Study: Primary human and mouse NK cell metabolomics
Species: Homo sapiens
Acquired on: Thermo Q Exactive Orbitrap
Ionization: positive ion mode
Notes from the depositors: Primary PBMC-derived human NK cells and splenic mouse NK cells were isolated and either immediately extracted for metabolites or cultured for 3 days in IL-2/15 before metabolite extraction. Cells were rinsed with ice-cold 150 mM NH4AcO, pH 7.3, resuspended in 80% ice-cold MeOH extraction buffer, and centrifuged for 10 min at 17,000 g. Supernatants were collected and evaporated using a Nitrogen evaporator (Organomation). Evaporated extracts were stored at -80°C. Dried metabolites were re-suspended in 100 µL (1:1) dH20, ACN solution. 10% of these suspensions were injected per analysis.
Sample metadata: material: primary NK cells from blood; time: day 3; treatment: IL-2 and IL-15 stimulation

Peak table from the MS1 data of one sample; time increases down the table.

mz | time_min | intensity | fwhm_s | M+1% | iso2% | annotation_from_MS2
168.946 | 15.53 | 5.1e6 | 17 | 1 | 1 |
380.873 | 15.53 | 3.9e6 | 17 | 4 | 2 |
446.845 | 15.53 | 3.0e6 | 17 | 5 | 2 |
552.809 | 15.53 | 1.6e6 | 17 | 7 | 3 |
486.837 | 15.53 | 1.5e6 | 17 | 5 | 7 |
318.899 | 15.53 | 1.1e6 | 17 | 3 | 2 |
424.863 | 15.53 | 1.0e6 | 17 | 5 | - |
402.881 | 15.53 | 9.2e5 | 17 | 4 | 3 |
592.801 | 15.53 | 7.2e5 | 17 | 5 | 11 |
658.773 | 15.53 | 7.0e5 | 17 | 8 | 3 |
208.938 | 15.53 | 6.1e5 | 17 | - | - |
530.828 | 15.53 | 5.8e5 | 17 | 7 | - |
508.846 | 15.53 | 5.5e5 | 17 | 6 | - |
314.902 | 15.53 | 5.0e5 | 17 | - | - |
592.828 | 15.53 | 4.6e5 | 17 | 8 | 4 |
212.032 | 15.53 | 4.3e5 | 24 | 5 | 4 |
614.810 | 15.53 | 4.2e5 | 17 | 6 | - |
636.792 | 15.53 | 4.2e5 | 17 | 7 | - |
296.917 | 15.53 | 3.6e5 | 17 | - | - |
570.846 | 15.53 | 3.4e5 | 17 | - | - |
252.928 | 15.53 | 3.3e5 | 17 | - | - |
486.864 | 15.53 | 3.3e5 | 17 | 7 | - |
676.810 | 15.53 | 3.0e5 | 17 | - | - |
698.792 | 15.53 | 2.7e5 | 17 | 9 | - |
698.765 | 15.53 | 2.7e5 | 17 | 8 | 12 |
720.774 | 15.53 | 2.5e5 | 14 | - | - |
764.737 | 15.53 | 2.3e5 | 17 | 8 | - |
464.882 | 15.53 | 2.2e5 | 17 | - | - |
654.828 | 15.53 | 2.2e5 | 17 | - | - |
435.854 | 15.53 | 2.0e5 | 17 | - | - |
358.891 | 15.53 | 1.9e5 | 17 | - | - |
420.866 | 15.53 | 1.9e5 | 17 | - | - |
466.841 | 15.53 | 1.8e5 | 17 | - | - |
782.773 | 15.53 | 1.8e5 | 17 | 8 | - |
541.818 | 15.53 | 1.8e5 | 20 | - | - |
354.894 | 15.53 | 1.7e5 | 17 | - | - |
499.827 | 15.53 | 1.6e5 | 17 | - | - |
393.863 | 15.53 | 1.6e5 | 17 | - | - |
413.859 | 15.53 | 1.5e5 | 17 | - | - |
804.758 | 15.53 | 1.4e5 | 17 | 14 | - |
234.077 | 15.58 | 7.9e5 | 187 | - | - | C7H17NNaO4S+
112.112 | 15.82 | 7.0e5 | 239 | - | - | C7H14N+
144.927 | 15.87 | 8.8e5 | 17 | - | - |
250.891 | 15.87 | 1.6e5 | 14 | - | - |
290.883 | 15.87 | 1.3e5 | 14 | - | - |
94.930 | 15.93 | 2.8e5 | 10 | - | - |
176.875 | 16.05 | 1.7e6 | 17 | 1 | 21 |
250.050 | 16.05 | 1.4e6 | 27 | 7 | 8 | C7H17KNO4S+
160.901 | 16.05 | 1.1e6 | 27 | 1 | 15 |
94.930 | 16.05 | 8.7e5 | 14 | - | - |
243.980 | 16.05 | 2.3e5 | 24 | 5 | 15 |
96.928 | 16.05 | 1.5e5 | 17 | - | - |
298.813 | 16.05 | 1.4e5 | 21 | - | - |
234.917 | 16.57 | 1.6e5 | 74 | - | - |
128.953 | 16.63 | 8.5e5 | 146 | 1 | 1 |
112.112 | 19.73 | 3.7e5 | 37 | - | - | C7H14N+
234.077 | 20.81 | 7.5e5 | 269 | 7 | 5 | C7H17NNaO4S+
112.112 | 21.19 | 2.9e5 | 24 | - | - | C7H14N+
112.112 | 21.53 | 2.8e5 | 40 | - | - | C7H14N+
112.112 | 22.36 | 2.4e5 | 30 | - | - | C7H14N+
212.095 | 22.92 | 9.3e6 | 429 | 8 | 5 | C7H18NO4S+
276.195 | 22.98 | 3.7e6 | 16 | 18 | 1 | C17H26NO2+
234.185 | 22.98 | 3.1e5 | 13 | 16 | - |
220.133 | 22.98 | 2.1e5 | 16 | - | - |
316.188 | 22.98 | 1.6e5 | 13 | - | - |
405.198 | 22.98 | 1.3e5 | 16 | 19 | - |
228.195 | 23.03 | 2.8e6 | 13 | 14 | - | C13H26NO2+
226.180 | 23.03 | 2.0e6 | 9 | 14 | - |
244.190 | 23.03 | 8.2e5 | 9 | 13 | - |
149.023 | 23.03 | 7.6e5 | 13 | 7 | - |
209.153 | 23.03 | 6.6e5 | 9 | 13 | - |
172.133 | 23.03 | 5.9e5 | 16 | 8 | 9 | C9H18NO2+
381.296 | 23.03 | 5.8e5 | 13 | 22 | - |
173.132 | 23.03 | 4.2e5 | 13 | 13 | - |
208.169 | 23.03 | 4.0e5 | 9 | 14 | - |
109.101 | 23.03 | 3.9e5 | 16 | 9 | - |
193.158 | 23.03 | 3.9e5 | 13 | 10 | - |
191.143 | 23.03 | 3.9e5 | 9 | 12 | - |
353.265 | 23.03 | 3.8e5 | 13 | - | - |
211.169 | 23.03 | 3.7e5 | 16 | 14 | - |
198.185 | 23.03 | 3.6e5 | 13 | 15 | - |
155.106 | 23.03 | 3.2e5 | 16 | 11 | - |
359.314 | 23.03 | 2.6e5 | 13 | - | - |
175.148 | 23.03 | 2.4e5 | 13 | - | - |
383.217 | 23.03 | 2.3e5 | 16 | 21 | - |
163.148 | 23.03 | 2.1e5 | 9 | - | - |
408.307 | 23.03 | 2.0e5 | 9 | 24 | - |
365.206 | 23.03 | 2.0e5 | 16 | 22 | - |
205.086 | 23.03 | 1.9e5 | 13 | - | - |
313.143 | 23.03 | 1.6e5 | 9 | - | - |
200.164 | 23.03 | 1.6e5 | 13 | - | - |
353.206 | 23.03 | 1.5e5 | 16 | 18 | - |
352.320 | 23.03 | 1.4e5 | 9 | - | - |
331.284 | 23.03 | 1.4e5 | 13 | - | - |
250.177 | 23.03 | 1.4e5 | 13 | - | - |
181.158 | 23.03 | 1.4e5 | 9 | - | - |
161.096 | 23.03 | 1.4e5 | 16 | - | - |
214.180 | 23.03 | 1.4e5 | 16 | 19 | - |
341.304 | 23.03 | 1.3e5 | 9 | - | - |
338.341 | 23.08 | 4.7e7 | 13 | 25 | 3 | C22H44NO+
